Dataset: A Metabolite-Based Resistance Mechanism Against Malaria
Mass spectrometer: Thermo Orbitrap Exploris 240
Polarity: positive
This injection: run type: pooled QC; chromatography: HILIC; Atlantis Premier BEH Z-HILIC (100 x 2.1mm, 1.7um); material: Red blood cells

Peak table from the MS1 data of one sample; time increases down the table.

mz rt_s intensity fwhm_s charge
721.1442 954 2.0e5 13 -
800.2614 954 1.8e5 18 -
846.6623 954 1.8e5 35 -
796.0512 954 1.7e5 14 -
894.1728 954 1.6e5 25 -
850.2811 954 1.5e5 10 -
838.7194 954 1.5e5 43 -
805.4739 954 1.3e5 7 -
893.7629 954 1.0e5 29 -
858.1699 954 9.7e4 4 -
891.5278 954 8.2e4 5 -
843.9450 955 3.8e5 35 -
840.2767 955 1.7e5 22 -
893.8197 955 1.6e5 6 -
796.4726 955 1.6e5 20 -
74.0972 955 1.6e5 6 -
896.8212 955 1.2e5 17 -
802.4193 955 1.2e5 17 -
795.4707 955 9.4e4 18 -
839.8338 955 8.4e4 6 -
850.3884 956 1.3e5 8 -
838.6647 956 1.1e5 14 -
284.2062 956 8.9e4 47 -
890.0565 956 8.8e4 8 -
839.8885 956 8.7e4 9 -
850.2203 957 1.6e5 6 -
888.4091 957 1.3e5 19 -
882.4636 957 1.3e5 7 -
802.3130 957 1.1e5 14 -
846.1077 957 1.1e5 12 1
843.3880 958 3.5e5 16 -
723.4309 958 2.4e5 10 -
723.4788 958 2.2e5 7 -
889.7630 958 2.2e5 21 -
838.7755 958 1.7e5 22 -
799.8409 958 9.4e4 18 -
889.4660 958 7.9e4 7 -
798.8931 958 7.1e4 6 -
890.1748 958 6.6e4 6 -
130.0860 958 6.6e4 8 -
844.1641 959 1.9e5 9 -
756.5489 959 1.7e5 22 -
802.2597 959 1.4e5 19 -
841.8893 959 1.2e5 6 -
892.4680 959 1.1e5 25 -
760.0986 959 9.4e4 7 -
799.1586 960 5.0e5 63 -
844.0543 960 2.2e5 10 -
144.9565 960 1.8e5 54 -
794.7344 960 1.6e5 6 -
802.2079 960 1.5e5 15 -
800.3130 960 1.2e5 17 -
887.9961 960 8.9e4 7 -
844.9975 960 7.7e4 9 -
839.3874 960 7.6e4 7 -
794.3126 960 7.2e4 8 -
842.0541 961 2.0e5 34 -
798.4737 961 1.9e5 16 -
799.7872 961 1.3e5 6 -
888.2322 961 1.3e5 29 -
893.7602 961 1.2e5 14 -
801.1570 961 1.2e5 8 -
758.0497 961 8.9e4 12 2
309.2265 961 5.6e4 11 -
894.2903 962 1.6e5 12 -
721.0959 962 1.4e5 7 -
894.3499 962 1.4e5 7 -
893.8777 962 1.3e5 9 -
850.2791 962 1.3e5 6 -
846.9394 962 1.1e5 10 -
840.8876 962 9.6e4 11 -
845.4406 962 9.4e4 17 -
80.0492 962 5.7e4 6 -
798.7369 963 1.5e5 24 -
802.1014 963 1.2e5 14 -
801.9976 963 8.7e4 10 -
140.9954 963 6.1e4 6 -
114.0546 963 5.4e4 7 -
759.6015 963 3.4e5 6 -
838.9429 963 1.9e5 13 -
800.1031 963 1.7e5 18 -
894.5246 963 1.3e5 11 -
795.3663 963 1.0e5 13 -
759.8000 963 9.1e4 7 -
887.5246 963 8.8e4 11 -
832.4851 963 7.8e4 12 -
844.4955 964 2.9e5 5 -
843.1657 964 1.4e5 15 -
760.1486 964 1.0e5 4 -
840.1094 964 8.6e4 12 -
795.8409 964 8.2e4 7 -
97.0757 964 6.3e4 21 -
757.4513 965 5.4e5 6 -
844.5512 965 1.9e5 20 -
800.2080 965 1.9e5 12 -
797.8402 965 1.4e5 6 1
801.2609 965 1.3e5 12 -
845.6066 965 7.2e4 7 -
759.5014 966 5.4e5 11 -
843.2761 966 1.9e5 8 -
378.0570 966 1.9e5 6 -
796.1569 966 1.8e5 11 -
757.7009 966 1.1e5 7 -
896.1364 966 1.0e5 5 3
845.8866 966 9.6e4 18 -
849.2725 966 7.8e4 9 -
125.0706 966 5.2e4 8 -
800.5259 967 1.4e5 19 -
802.4712 967 1.3e5 11 -
891.5279 967 1.2e5 19 -
780.0633 967 7.0e4 6 -
194.1171 968 2.7e5 16 -
837.3317 968 1.5e5 7 -
891.8814 968 1.4e5 8 -
850.5012 968 1.4e5 12 -
888.3496 968 1.2e5 11 -
838.9984 968 1.2e5 6 -
796.6853 968 1.0e5 11 -
887.4682 968 8.7e4 11 -
840.0510 968 8.5e4 6 -
805.5283 968 8.5e4 13 -
898.7013 968 5.6e4 6 -
794.8921 969 1.5e5 11 -
838.1636 969 1.3e5 20 -
839.6642 969 1.2e5 22 -
798.9470 969 1.2e5 12 -
723.0968 969 1.2e5 31 -
796.0512 969 1.1e5 6 -
887.9966 969 1.0e5 10 -
885.6298 969 1.0e5 6 -
157.1332 969 6.8e4 17 -
797.5274 970 2.8e5 12 -
844.4413 970 2.8e5 17 -
798.9993 970 2.7e5 10 -
846.9427 970 1.6e5 6 -
896.5837 970 1.4e5 34 -
839.1090 970 1.3e5 15 -
758.7001 970 1.3e5 10 -
838.1076 970 1.2e5 10 -
240.1801 970 9.4e4 50 -
832.2708 970 9.0e4 6 -
892.8219 970 7.9e4 6 -
794.0505 970 7.9e4 12 -
887.5844 970 6.3e4 9 -
844.0549 971 2.6e5 7 -
800.7345 971 8.9e4 6 -
715.0588 971 8.0e4 6 -
93.4698 971 6.0e4 11 -
374.3006 971 5.9e4 18 -
842.4993 972 1.9e5 6 -
757.6516 972 1.7e5 5 -
842.1102 972 1.6e5 27 -
839.5529 972 1.3e5 14 -
837.2748 972 1.1e5 9 1
838.3301 972 1.0e5 21 -
857.9700 972 9.8e4 6 -
888.7612 972 9.0e4 7 -
895.5248 972 8.6e4 13 -
840.3875 973 2.8e5 10 -
842.9436 973 2.7e5 8 -
759.1011 973 1.9e5 18 -
841.8880 973 1.5e5 13 -
428.0359 973 1.4e5 50 -
892.7610 973 1.4e5 9 -
837.1062 973 1.3e5 8 -
850.2226 973 1.1e5 18 -
714.8921 973 1.0e5 19 -
850.2809 973 1.0e5 8 -
889.2338 973 8.0e4 8 -
845.1627 973 8.0e4 10 -
114.0547 973 6.4e4 9 -
801.9438 973 5.4e4 9 -
794.6820 974 1.5e5 14 -
891.5861 974 1.4e5 17 -
794.6304 974 1.2e5 16 -
797.7902 974 1.2e5 25 -
800.5782 974 9.1e4 10 -
130.0859 974 6.2e4 16 -
796.3148 975 2.2e5 15 -
889.8226 975 2.0e5 8 -
894.3485 975 1.6e5 8 -
794.8415 975 1.5e5 8 -
756.3995 975 1.5e5 7 -
758.4008 975 9.8e4 9 -
850.4465 975 9.7e4 13 -
850.6710 975 8.0e4 5 -
805.6872 975 1.5e5 11 -
756.5491 975 1.3e5 11 -
846.5519 975 1.1e5 6 -
858.2809 975 8.7e4 7 -
886.4686 975 5.9e4 5 -
797.8944 976 1.9e5 9 -
802.3148 976 1.5e5 8 -
839.8317 976 1.3e5 16 -
756.5000 976 1.1e5 29 -
896.4075 976 1.0e5 12 -
795.6826 976 8.5e4 11 -
795.6337 976 8.4e4 10 -
250.1772 976 7.5e4 31 -
858.3362 976 7.3e4 6 -
885.6885 976 6.6e4 6 -
843.4440 977 4.2e5 18 -
759.2008 977 3.0e5 6 -
891.7040 977 1.6e5 9 -
845.0536 977 1.5e5 21 -
802.4715 977 1.4e5 12 -
891.8222 977 1.3e5 31 -
894.2905 977 1.3e5 6 -
801.3125 977 1.2e5 12 -
758.7509 977 9.1e4 9 -
896.3694 977 7.4e4 9 3
895.7024 977 5.6e4 10 -
802.4195 978 1.7e5 12 -
758.4503 978 1.4e5 9 -
721.4781 978 1.4e5 21 -
797.7373 978 1.3e5 18 -
795.3136 978 8.9e4 7 -
858.1687 978 7.9e4 5 -
799.1060 979 4.1e5 18 -
846.7200 979 2.6e5 6 -
840.6104 979 1.8e5 9 -
801.3650 979 1.3e5 6 -
802.3660 979 1.2e5 8 -
843.1654 979 1.1e5 17 -
895.8793 979 1.1e5 8 -
837.9963 979 1.0e5 6 -
840.8894 979 9.8e4 7 -
760.2971 979 9.5e4 11 -
889.5265 979 9.4e4 10 -
896.7605 979 9.0e4 16 -
803.6804 979 7.9e4 11 -
850.3316 979 7.6e4 7 -
849.9400 979 7.5e4 6 -
759.6519 980 3.5e5 6 -
721.2872 980 3.2e5 28 -
723.3833 980 2.6e5 8 -
794.7881 980 1.9e5 27 -
846.9970 980 1.4e5 26 -
802.2594 980 1.3e5 5 -
891.7646 980 1.3e5 6 -
839.4974 980 1.2e5 16 -
839.7765 980 1.1e5 20 -
796.6304 980 9.4e4 15 -
794.3670 980 8.0e4 8 -
97.0758 980 5.9e4 11 -
842.7217 981 2.2e5 10 -
797.5790 981 1.8e5 5 -
838.8321 981 1.7e5 13 -
889.9990 981 1.6e5 3 -
887.4101 981 1.6e5 7 -
840.1646 981 1.5e5 22 -
885.4645 981 1.5e5 13 -
893.9965 981 1.5e5 10 -
799.8405 981 1.3e5 26 -
832.2715 981 9.1e4 8 -
888.1735 981 9.0e4 6 -
157.1332 981 7.6e4 18 -
116.1067 981 6.4e4 33 -
723.1445 982 2.5e5 15 -
800.2612 982 1.7e5 10 -
843.3318 982 1.6e5 35 -
892.8802 982 1.5e5 10 -
804.4724 982 9.5e4 9 -
892.6465 982 7.9e4 6 -
839.6061 982 7.6e4 10 -
793.9461 982 6.9e4 5 -
896.1375 982 6.8e4 7 -
892.8221 983 1.8e5 14 -
779.9732 983 1.5e5 38 -
893.9365 983 1.5e5 6 -
794.5768 983 1.3e5 5 -
758.6510 983 1.1e5 14 -
805.7401 983 1.1e5 8 -
794.4722 983 1.1e5 10 -
882.4651 983 8.3e4 18 -
756.6472 983 8.1e4 8 -
721.5256 983 8.0e4 10 -
762.3486 983 7.8e4 9 -
848.8290 983 7.4e4 6 -
184.9852 984 4.7e5 275 -
796.4201 984 2.0e5 13 -
843.0546 984 1.9e5 19 -
846.7746 984 1.9e5 9 -
799.7889 984 1.8e5 7 -
841.9438 984 1.6e5 3 -
836.3841 984 9.4e4 5 -
805.6336 984 9.0e4 15 -
845.7736 984 8.9e4 14 -
182.1648 984 5.9e4 38 -
842.9984 985 1.7e5 9 -
846.9407 985 1.7e5 11 -
843.2211 985 1.3e5 21 -
714.4746 985 1.1e5 17 -
892.5860 985 9.7e4 10 -
758.0516 985 8.8e4 6 -
802.1569 985 6.4e4 6 -
760.1986 986 1.4e5 25 -
714.8924 986 1.4e5 21 -
797.8423 986 1.4e5 19 -
839.5532 986 1.4e5 13 2
850.3906 986 1.3e5 12 -
794.8412 986 1.3e5 6 -
839.2759 986 1.2e5 11 -
210.1095 986 1.1e5 69 -
840.7762 986 1.1e5 11 -
801.5248 986 9.9e4 10 -
893.7608 986 9.3e4 13 -
896.1104 986 9.1e4 7 -
837.9434 986 7.2e4 7 -
798.5264 987 2.3e5 5 -
894.1132 987 1.9e5 9 -
893.6453 987 1.5e5 29 -
758.3492 987 1.3e5 15 -
375.3210 987 1.1e5 44 -
858.1685 987 1.1e5 14 -
887.9986 987 9.7e4 9 -
93.4759 987 6.2e4 18 -
758.5010 987 1.8e5 13 -
794.6826 987 1.4e5 5 -
857.9694 987 1.0e5 18 -
837.8309 987 9.6e4 20 -
186.9806 988 2.0e5 241 -
893.8775 988 1.9e5 7 -
796.2098 988 1.9e5 12 -
841.9996 988 1.8e5 10 -
844.1654 988 1.6e5 15 -
844.2750 988 1.6e5 16 3
893.5881 988 1.5e5 8 -
801.7873 988 1.2e5 10 -
846.4959 988 1.2e5 7 -
837.2767 988 1.1e5 10 -
839.3888 988 1.0e5 14 -
144.0652 988 6.3e4 33 -
70.0650 988 6.3e4 29 -
721.2396 989 2.6e5 7 -
64.0156 989 2.2e5 206 -
846.8859 989 2.0e5 15 -
847.0519 989 2.0e5 10 -
796.1567 989 1.8e5 23 -
891.4686 989 1.7e5 26 -
893.9369 989 1.3e5 7 -
723.0485 989 1.2e5 14 -
843.1105 989 1.2e5 24 -
838.4401 989 1.2e5 13 -
894.4083 989 1.1e5 17 1
760.0481 989 8.0e4 17 -
756.6003 989 7.3e4 5 -
93.4821 989 7.0e4 38 -
756.4488 989 6.2e4 6 -
889.6442 990 1.6e5 21 -
841.8882 990 1.4e5 10 -
841.9428 990 1.3e5 18 -
888.1737 990 1.2e5 11 -
889.1183 990 9.2e4 6 -
801.2584 990 9.0e4 7 -
794.7349 991 1.7e5 7 -
890.3506 991 1.4e5 12 -
798.8427 991 1.1e5 12 -
841.6671 992 5.0e5 17 -
756.5495 992 1.3e5 11 -
850.5566 992 1.2e5 30 -
882.3534 992 1.0e5 14 -
888.4074 992 9.5e4 13 -
845.3859 992 9.2e4 6 -
757.1509 993 4.8e5 10 -
757.0506 993 3.0e5 27 -
889.8213 993 2.4e5 12 -
798.7367 993 2.3e5 8 -
721.3343 993 1.6e5 6 -
757.6516 993 1.2e5 8 -
890.1160 993 1.2e5 20 -
802.1013 993 1.1e5 11 -
845.6067 993 1.1e5 10 -
893.8193 993 1.1e5 8 -
61.0395 993 9.9e4 45 -
721.0489 993 9.9e4 7 -
885.6876 993 8.6e4 7 -
287.0802 993 7.2e4 41 -
796.3684 994 1.9e5 9 -
894.0544 994 1.9e5 20 -
760.3492 994 1.7e5 14 -
891.2937 994 1.5e5 18 -
760.2475 994 1.3e5 6 -
802.3646 994 1.3e5 8 -
798.7890 994 1.2e5 10 -
688.5475 994 1.2e5 7 -
895.7029 994 1.0e5 6 -
889.5266 994 1.0e5 7 -
892.6432 994 6.9e4 6 -
757.1004 995 4.4e5 9 -
721.1915 995 2.4e5 18 -
797.6839 995 1.3e5 45 -
845.1641 995 1.2e5 11 -
190.9790 995 1.1e5 27 -
891.4115 995 1.0e5 6 -
797.4226 996 4.3e5 21 -
799.9446 996 1.4e5 5 -
840.1656 996 1.3e5 6 -
845.9396 996 1.1e5 10 -
896.4076 996 8.7e4 9 -
